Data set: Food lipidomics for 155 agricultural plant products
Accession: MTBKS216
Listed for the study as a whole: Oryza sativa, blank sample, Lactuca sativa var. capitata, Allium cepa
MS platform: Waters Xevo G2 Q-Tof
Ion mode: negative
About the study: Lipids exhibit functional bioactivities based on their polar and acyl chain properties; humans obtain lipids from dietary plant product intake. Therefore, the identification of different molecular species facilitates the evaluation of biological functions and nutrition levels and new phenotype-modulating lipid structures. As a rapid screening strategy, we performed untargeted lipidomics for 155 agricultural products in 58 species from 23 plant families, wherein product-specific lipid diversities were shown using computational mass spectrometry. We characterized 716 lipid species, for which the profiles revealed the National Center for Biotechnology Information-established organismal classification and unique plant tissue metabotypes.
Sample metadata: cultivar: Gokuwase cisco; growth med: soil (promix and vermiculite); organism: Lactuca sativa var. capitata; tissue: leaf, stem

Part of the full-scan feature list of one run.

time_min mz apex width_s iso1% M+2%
0.32 215.0359 1.5e2 2 - -
0.33 255.0272 3.6e2 3 - -
0.33 341.0446 2.5e2 4 - -
0.33 273.1636 2.3e2 3 - -
0.33 208.9895 4.9e2 4 - -
0.33 441.1281 4.1e2 1 - -
0.34 109.0405 5.4e2 3 - -
0.34 167.0357 2.5e2 5 - -
0.34 102.9450 1.8e2 3 - -
0.34 327.2199 2.5e2 6 - -
0.34 422.2118 1.8e2 3 - -
0.34 645.1624 3.6e2 3 - -
0.34 617.1452 3.1e2 2 - -
0.34 123.0546 2.5e2 2 - -
0.36 144.8804 2.7e2 3 - -
0.36 423.2195 2.5e2 1 - -
0.36 278.7365 2.5e2 2 - -
0.36 322.7172 1.9e2 2 - -
0.36 180.8407 6.0e2 8 - -
0.37 112.9846 1.9e2 1 - -
0.38 162.8384 3.0e2 2 - -
0.38 320.7181 1.8e2 3 - -
0.38 141.8704 2.6e2 2 - -
0.38 182.9542 1.6e2 2 - -
0.39 109.0420 5.0e2 5 - -
0.40 203.9379 1.7e2 3 - -
0.41 180.8977 4.6e2 2 - -
0.41 232.7611 4.2e2 2 - -
0.41 146.9365 3.9e2 1 - -
0.41 178.9803 3.4e2 4 - -
0.41 219.8447 1.5e2 3 - -
0.41 206.9736 5.8e2 4 - -
0.41 178.9770 4.8e2 5 - -
0.41 136.8623 3.2e2 3 - -
0.41 184.9170 1.8e2 4 - -
0.42 106.0406 1.9e2 3 - -
0.43 232.7672 3.6e2 1 - -
0.43 252.9948 3.1e2 2 - -
0.43 162.9844 1.7e2 3 - -
0.43 146.9650 1.5e2 3 - -
0.43 166.9152 1.5e2 2 - -
0.43 329.2385 3.1e2 3 - -
0.43 256.9598 2.7e2 2 - -
0.44 214.1497 3.2e2 2 - -
0.44 278.7428 2.2e2 2 - -
0.45 322.7119 3.0e2 4 - -
0.45 187.8597 2.8e2 2 - -
0.45 122.0367 1.6e2 2 - -
0.45 141.8673 3.2e2 2 - -
0.45 106.0374 1.5e2 2 - -
0.46 187.8646 4.8e2 2 - -
0.46 162.8388 4.0e2 4 - -
0.48 102.9521 2.7e2 3 - -
0.48 168.8886 2.1e2 2 - -
0.48 166.9090 2.6e2 2 - -
0.48 162.8396 5.2e2 4 - -
0.48 180.8376 4.9e2 5 - -
0.48 214.1488 4.6e2 2 - -
0.48 324.7174 1.5e2 2 - -
0.49 189.8573 4.5e2 2 - -
0.49 214.8768 3.1e2 2 - -
0.50 174.9583 2.9e2 2 - -
0.50 148.0534 1.6e2 3 - -
0.50 221.8481 2.4e2 1 - -
0.50 146.9396 1.5e2 3 - -
0.51 109.0409 4.8e2 3 - -
0.51 143.8702 1.6e2 2 - -
0.51 322.7155 3.0e2 5 - -
0.51 123.0534 1.8e2 2 - -
0.52 187.8615 4.8e2 3 - -
0.52 212.8918 1.5e2 2 - -
0.52 178.9792 3.5e2 2 - -
0.52 134.0348 1.6e2 2 - -
0.53 295.0480 2.1e2 2 - -
0.53 134.8681 4.4e2 2 - -
0.53 320.7188 2.9e2 2 - -
0.53 178.9744 2.7e2 2 - -
0.54 203.9380 2.8e2 1 - -
0.54 239.0705 2.5e2 4 - -
0.54 260.9319 2.2e2 4 - -
0.54 164.8374 2.1e2 2 - -
0.54 324.7065 1.5e2 3 - -
0.54 141.8680 3.4e2 9 - -
0.54 341.0466 1.8e2 3 - -
0.55 239.0661 2.3e2 3 - -
0.56 187.8630 4.9e2 3 - -
0.56 180.9265 4.2e2 4 - -
0.56 142.8822 1.4e2 2 - -
0.56 182.9225 3.6e2 3 - -
0.56 168.8875 2.1e2 2 - -
0.56 252.9926 2.9e2 1 - -
0.56 295.0378 1.5e2 2 - -
0.57 132.8692 3.6e2 2 - -
0.57 123.0553 1.7e2 1 - -
0.57 106.0378 2.2e2 2 - -
0.57 178.9826 2.1e2 2 - -
0.58 221.8482 2.4e2 2 - -
0.59 206.9726 4.8e2 5 - -
0.59 221.8435 2.1e2 2 - -
0.59 252.9927 1.8e2 3 - -
